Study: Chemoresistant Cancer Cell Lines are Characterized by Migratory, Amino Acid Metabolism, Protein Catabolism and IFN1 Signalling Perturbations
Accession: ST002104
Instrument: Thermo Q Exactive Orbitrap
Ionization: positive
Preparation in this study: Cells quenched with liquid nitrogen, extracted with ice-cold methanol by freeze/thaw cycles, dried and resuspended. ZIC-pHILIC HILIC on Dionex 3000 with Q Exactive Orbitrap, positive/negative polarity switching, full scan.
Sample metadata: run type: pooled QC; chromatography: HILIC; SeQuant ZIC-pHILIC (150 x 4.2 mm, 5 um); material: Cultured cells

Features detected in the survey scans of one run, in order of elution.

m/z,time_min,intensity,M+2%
388.8086,15.29,1.9e6,-
342.8218,15.29,1.8e6,-
410.7902,15.29,1.7e6,-
408.7933,15.29,1.6e6,-
308.8679,15.29,1.4e6,-
476.8330,15.29,1.3e6,-
480.7468,15.29,1.3e6,-
294.8731,15.29,1.3e6,-
392.8505,15.29,1.2e6,-
564.7289,15.29,1.0e6,-
409.3161,15.29,1.0e6,-
452.8071,15.29,9.9e5,-
618.7733,15.29,9.8e5,-
476.7060,15.29,9.8e5,-
616.7757,15.29,9.5e5,-
658.6166,15.29,9.3e5,-
800.5560,15.29,9.3e5,-
460.7391,15.29,8.8e5,-
622.6871,15.29,8.7e5,-
708.6667,15.29,8.5e5,-
466.7523,15.29,7.9e5,-
328.8527,15.31,3.1e6,-
188.9093,15.31,2.9e6,-
356.7687,15.31,2.3e6,-
456.7204,15.31,2.2e6,-
474.8361,15.31,2.1e6,-
364.8294,15.31,2.1e6,-
228.9016,15.31,2.0e6,-
386.8115,15.31,1.8e6,-
446.7674,15.31,1.6e6,-
212.9360,15.31,1.4e6,-
248.9124,15.31,1.4e6,-
402.7775,15.31,1.4e6,-
484.7413,15.31,1.4e6,-
650.7087,15.31,1.4e6,-
296.9182,15.31,1.3e6,-
146.1653,15.31,1.3e6,-
532.7946,15.31,1.1e6,-
626.6818,15.31,1.1e6,-
272.8913,15.31,1.1e6,-
676.7320,15.31,1.0e6,-
742.5983,15.31,9.4e5,-
850.6065,15.31,8.2e5,-
416.8769,15.31,7.8e5,-
876.6298,15.31,7.8e5,-
620.6421,15.31,7.6e5,-
199.9906,15.32,2.6e6,-
113.1075,15.32,2.2e6,-
482.7442,15.32,1.9e6,-
298.0968,15.32,1.5e6,-
568.7240,15.32,1.4e6,-
468.7492,15.32,1.1e6,-
470.7931,15.32,1.1e6,-
332.8687,15.32,1.1e6,-
433.8221,15.32,1.0e6,-
130.9579,15.32,8.9e5,-
496.8176,15.32,7.9e5,-
802.5528,15.32,7.8e5,-
128.9436,15.32,7.7e5,-
826.5808,15.32,7.6e5,-
118.1228,15.34,5.0e6,-
134.0449,15.34,4.3e6,-
178.0088,15.34,4.1e6,-
362.7847,15.34,3.6e6,-
448.8123,15.34,2.0e6,-
422.7877,15.34,1.9e6,-
418.7463,15.34,1.9e6,-
364.7818,15.34,1.9e6,-
366.8263,15.34,1.8e6,-
508.7692,15.34,1.7e6,-
592.7496,15.34,1.4e6,-
412.8347,15.34,1.2e6,-
656.6186,15.34,9.7e5,-
375.8634,15.34,9.3e5,-
536.6612,15.34,9.1e5,-
257.9491,15.36,3.3e6,-
216.0632,15.36,2.3e6,-
235.9674,15.36,2.0e6,-
540.7026,15.36,1.8e6,-
238.0450,15.36,1.5e6,-
315.9075,15.36,1.5e6,-
624.6845,15.36,1.4e6,-
426.7823,15.36,1.2e6,-
259.9462,15.36,1.1e6,-
400.7802,15.36,1.1e6,-
538.6600,15.36,9.8e5,-
682.6439,15.36,9.5e5,-
431.8254,15.36,8.2e5,-
792.6477,15.36,8.1e5,-
716.5737,15.36,7.6e5,-
177.0247,15.37,3.5e6,-
163.0979,15.37,3.4e6,-
360.7877,15.37,2.8e6,-
155.0428,15.37,2.5e6,-
260.0269,15.37,1.5e6,-
373.8662,15.37,1.1e6,-
234.9832,15.37,1.1e6,-
317.9049,15.37,9.3e5,-
90.0915,15.39,2.2e6,-
319.2723,15.39,2.0e6,-
292.2486,15.39,1.7e6,-
610.5627,15.39,1.6e6,-
292.9416,15.39,9.0e5,-
152.0707,15.40,2.9e6,-
574.6339,15.40,1.6e6,-
105.1042,15.40,1.2e6,-
114.0915,15.42,2.5e6,-
788.4307,15.42,8.1e5,-
260.8147,15.43,2.9e6,-
763.6537,15.45,1.1e6,-
762.6194,15.46,4.9e6,-
772.5309,15.46,4.4e6,-
760.6226,15.46,4.1e6,-
764.6172,15.46,4.0e6,-
142.9006,15.46,3.7e6,-
763.5799,15.46,2.1e6,-
106.0864,15.46,2.0e6,-
123.9716,15.46,1.5e6,-
191.9098,15.46,1.4e6,-
737.8435,15.46,1.3e6,-
732.8881,15.46,7.7e5,-
757.6641,15.48,4.7e6,-
767.5748,15.48,4.6e6,-
752.7087,15.48,4.4e6,-
765.5779,15.48,4.3e6,-
769.5723,15.48,3.9e6,-
759.6617,15.48,3.9e6,-
755.6672,15.48,3.8e6,-
774.5286,15.48,3.8e6,-
754.7063,15.48,3.4e6,-
750.7114,15.48,3.3e6,-
747.7540,15.48,3.1e6,-
745.7571,15.48,2.8e6,-
749.7511,15.48,2.7e6,-
742.7987,15.48,2.4e6,-
758.6243,15.48,2.3e6,-
761.6574,15.48,2.3e6,-
748.7138,15.48,2.1e6,-
756.7015,15.48,2.1e6,-
753.6688,15.48,2.0e6,-
179.9331,15.48,1.9e6,-
740.8013,15.48,1.9e6,-
751.7464,15.48,1.8e6,-
743.7591,15.48,1.6e6,-
744.7964,15.48,1.6e6,-
181.9302,15.48,1.5e6,-
193.9068,15.48,1.3e6,-
735.8463,15.48,9.9e5,-
778.5222,15.48,9.4e5,-
738.8034,15.48,9.3e5,-
121.9745,15.49,3.6e6,-
771.5680,15.49,2.2e6,-
766.6148,15.49,2.2e6,-
768.5350,15.49,2.0e6,-
768.6153,15.49,1.1e6,-
739.8405,15.49,1.1e6,-
746.7917,15.49,1.0e6,-
758.6976,15.49,1.0e6,-
773.5642,15.49,9.9e5,-
948.4040,15.49,8.0e5,-
770.5336,15.51,3.9e6,-
105.0425,15.51,3.8e6,-
776.5257,15.51,2.3e6,-
773.4902,15.51,1.7e6,-
202.8563,15.51,1.3e6,-
320.7703,15.51,1.0e6,-
777.4859,15.52,3.5e6,-
486.6583,15.52,3.2e6,-
778.4465,15.52,1.5e6,-
953.3585,15.52,8.5e5,-
191.0292,15.52,8.3e5,-
838.4019,15.52,7.8e5,-
960.3092,15.52,7.8e5,-
775.4890,15.54,3.4e6,-
779.4827,15.54,2.8e6,-
436.6877,15.54,2.2e6,-
781.4795,15.54,1.8e6,-
378.7289,15.54,1.4e6,-
664.5273,15.54,1.1e6,-
842.3967,15.54,8.8e5,-
840.3993,15.54,8.6e5,-
548.6112,15.55,4.5e6,-
546.6143,15.55,3.6e6,-
550.6084,15.55,3.3e6,-
782.4408,15.55,3.2e6,-
784.4377,15.55,2.8e6,-
780.4439,15.55,2.5e6,-
494.6463,15.55,2.2e6,-
552.6052,15.55,1.6e6,-
786.4349,15.55,1.5e6,-
472.6863,15.55,1.2e6,-
956.3152,15.55,1.1e6,-
666.5241,15.55,9.8e5,-
958.3135,15.55,9.6e5,-
900.3549,15.55,9.4e5,-
602.5751,15.55,8.8e5,-
606.5695,15.57,2.6e6,-
608.5664,15.57,2.4e6,-
604.5723,15.57,1.9e6,-
600.6571,15.57,1.4e6,-
544.6171,15.57,1.3e6,-
630.5959,15.57,1.1e6,-
536.6622,15.57,9.4e5,-
898.3581,15.57,9.0e5,-
528.6475,15.57,8.5e5,-
412.7301,15.58,3.4e6,-
398.7615,15.58,2.6e6,-
414.7274,15.58,2.4e6,-
352.7746,15.58,2.3e6,-
422.7877,15.58,2.2e6,-
478.7025,15.58,1.9e6,-
516.6752,15.58,1.7e6,-
514.6791,15.58,1.7e6,-
410.7331,15.58,1.6e6,-
400.7584,15.58,1.6e6,-
396.7646,15.58,1.6e6,-
470.6895,15.58,1.6e6,-
574.6337,15.58,1.5e6,-
632.5931,15.58,1.5e6,-
454.7231,15.58,1.5e6,-
598.6608,15.58,1.4e6,-
484.7412,15.58,1.4e6,-
572.6380,15.58,1.3e6,-
800.5571,15.58,1.1e6,-
658.6164,15.58,1.1e6,-
634.5889,15.58,1.1e6,-
416.7246,15.58,1.1e6,-
716.5753,15.58,1.1e6,-
300.8073,15.58,1.0e6,-
576.6303,15.58,9.4e5,-
538.6592,15.58,9.3e5,-
602.6554,15.58,9.1e5,-
808.4644,15.58,9.0e5,-
512.6820,15.58,8.8e5,-
742.6001,15.58,8.4e5,-
740.6029,15.58,8.1e5,-
596.6631,15.58,7.9e5,-
358.7657,15.58,7.9e5,-
810.4627,15.58,7.8e5,-
468.6928,15.58,7.6e5,-
360.7878,15.60,3.7e6,-
240.8516,15.60,3.5e6,-
420.7435,15.60,3.5e6,-
354.7716,15.60,3.4e6,-
298.8101,15.60,3.4e6,-
424.7854,15.60,2.9e6,-
340.8028,15.60,2.7e6,-
227.9447,15.60,2.4e6,-
418.7463,15.60,2.2e6,-
482.7444,15.60,2.2e6,-
422.7411,15.60,2.1e6,-
566.7274,15.60,2.0e6,-
222.8888,15.60,2.0e6,-
338.8058,15.60,1.9e6,-
280.8474,15.60,1.9e6,-
135.0030,15.60,1.9e6,-
540.7028,15.60,1.9e6,-
458.7152,15.60,1.8e6,-
480.6999,15.60,1.7e6,-
542.7006,15.60,1.7e6,-
568.7239,15.60,1.5e6,-
626.6832,15.60,1.4e6,-
480.7471,15.60,1.4e6,-
287.8999,15.60,1.4e6,-
624.6847,15.60,1.3e6,-
538.7043,15.60,1.2e6,-
342.8000,15.60,1.2e6,-
343.8617,15.60,1.1e6,-
476.7065,15.60,1.1e6,-
684.6410,15.60,1.1e6,-
506.7220,15.60,1.1e6,-
345.8582,15.60,1.0e6,-
826.5806,15.60,9.7e5,-
562.6846,15.60,8.8e5,-
832.4994,15.60,8.7e5,-
403.8171,15.60,8.4e5,-
860.5115,15.60,7.9e5,-
544.6977,15.60,7.6e5,-
362.7847,15.61,4.3e6,-
306.8232,15.61,3.0e6,-
366.8263,15.61,2.4e6,-
364.8296,15.61,2.4e6,-
508.7696,15.61,2.4e6,-
446.7675,15.61,2.3e6,-
364.7819,15.61,2.1e6,-
650.7082,15.61,1.9e6,-
285.9030,15.61,1.8e6,-
182.8931,15.61,1.8e6,-
504.7261,15.61,1.7e6,-
444.7700,15.61,1.5e6,-
734.6915,15.61,1.4e6,-
426.7824,15.61,1.4e6,-
132.0768,15.61,1.4e6,-
400.7808,15.61,1.4e6,-
564.7289,15.61,1.3e6,-
224.8859,15.61,1.3e6,-
652.7065,15.61,1.2e6,-
588.7083,15.61,1.1e6,-
708.6678,15.61,1.1e6,-
792.6481,15.61,1.1e6,-
460.7394,15.61,1.1e6,-
122.0813,15.61,1.0e6,-
526.7079,15.61,1.0e6,-
510.7670,15.61,1.0e6,-
852.6052,15.61,9.7e5,-
850.6058,15.61,9.7e5,-
648.7108,15.61,9.5e5,-
404.7747,15.61,9.4e5,-
682.6432,15.61,9.2e5,-
448.7613,15.61,9.1e5,-
736.6872,15.61,8.8e5,-
910.5629,15.61,8.7e5,-
502.7290,15.61,8.4e5,-
672.6905,15.61,8.2e5,-
622.6870,15.61,8.1e5,-
122.9375,15.63,4.0e6,-
450.8095,15.63,3.2e6,-
448.8124,15.63,3.1e6,-
410.7905,15.63,3.1e6,-
342.8217,15.63,3.0e6,-
344.8186,15.63,3.0e6,-
306.8710,15.63,2.9e6,-
534.7919,15.63,2.8e6,-
388.8087,15.63,2.7e6,-
532.7946,15.63,2.7e6,-
470.7944,15.63,2.6e6,-
386.8117,15.63,2.6e6,-
506.7720,15.63,2.2e6,-
592.7504,15.63,2.1e6,-
402.7775,15.63,2.1e6,-
399.1444,15.63,2.0e6,-
676.7318,15.63,2.0e6,-
282.8443,15.63,2.0e6,-
308.8678,15.63,1.9e6,-
206.0554,15.63,1.9e6,-
760.7138,15.63,1.8e6,-
468.7490,15.63,1.7e6,-
590.7523,15.63,1.7e6,-
530.7501,15.63,1.7e6,-
556.7751,15.63,1.6e6,-
902.6562,15.63,1.5e6,-
674.7348,15.63,1.5e6,-
554.7782,15.63,1.5e6,-
164.9303,15.63,1.4e6,-
248.8646,15.63,1.4e6,-
594.7480,15.63,1.3e6,-
844.6953,15.63,1.3e6,-
876.6321,15.63,1.3e6,-
528.7525,15.63,1.2e6,-
452.8069,15.63,1.2e6,-
614.7328,15.63,1.2e6,-
288.8572,15.63,1.2e6,-
466.7520,15.63,1.1e6,-
346.8160,15.63,9.9e5,-
354.8293,15.63,9.5e5,-
678.7285,15.63,9.2e5,-
229.9416,15.63,8.9e5,-
960.6150,15.63,8.9e5,-
612.7343,15.63,8.8e5,-
878.6270,15.63,8.6e5,-
904.6506,15.63,8.4e5,-
532.7477,15.63,8.0e5,-
188.9093,15.64,5.1e6,-
352.8316,15.64,4.9e6,-
474.8361,15.64,4.9e6,-
330.8501,15.64,3.9e6,-
390.8274,15.64,3.9e6,-
408.7934,15.64,3.4e6,-
412.8353,15.64,3.4e6,-
476.8331,15.64,3.3e6,-
390.8534,15.64,2.8e6,-
618.7733,15.64,2.8e6,-
414.8324,15.64,2.5e6,-
616.7759,15.64,2.3e6,-
456.7991,15.64,2.3e6,-
472.7913,15.64,2.3e6,-
560.8155,15.64,2.2e6,-
392.8506,15.64,2.0e6,-
786.7381,15.64,1.9e6,-
784.7445,15.64,1.8e6,-
638.7582,15.64,1.8e6,-
700.7610,15.64,1.8e6,-
640.7558,15.64,1.7e6,-
702.7554,15.64,1.6e6,-
928.6801,15.64,1.5e6,-
110.0714,15.64,1.3e6,-
724.7372,15.64,1.3e6,-
842.6980,15.64,1.2e6,-
267.9370,15.64,1.2e6,-
818.6726,15.64,1.2e6,-
926.6821,15.64,1.1e6,-
722.7412,15.64,1.1e6,-
620.7715,15.64,1.0e6,-
412.7893,15.64,1.0e6,-
450.7825,15.64,1.0e6,-
198.0852,15.64,9.7e5,-
536.7892,15.64,9.1e5,-
516.7550,15.64,8.2e5,-
332.8947,15.66,4.8e6,-
642.8003,15.66,3.9e6,-
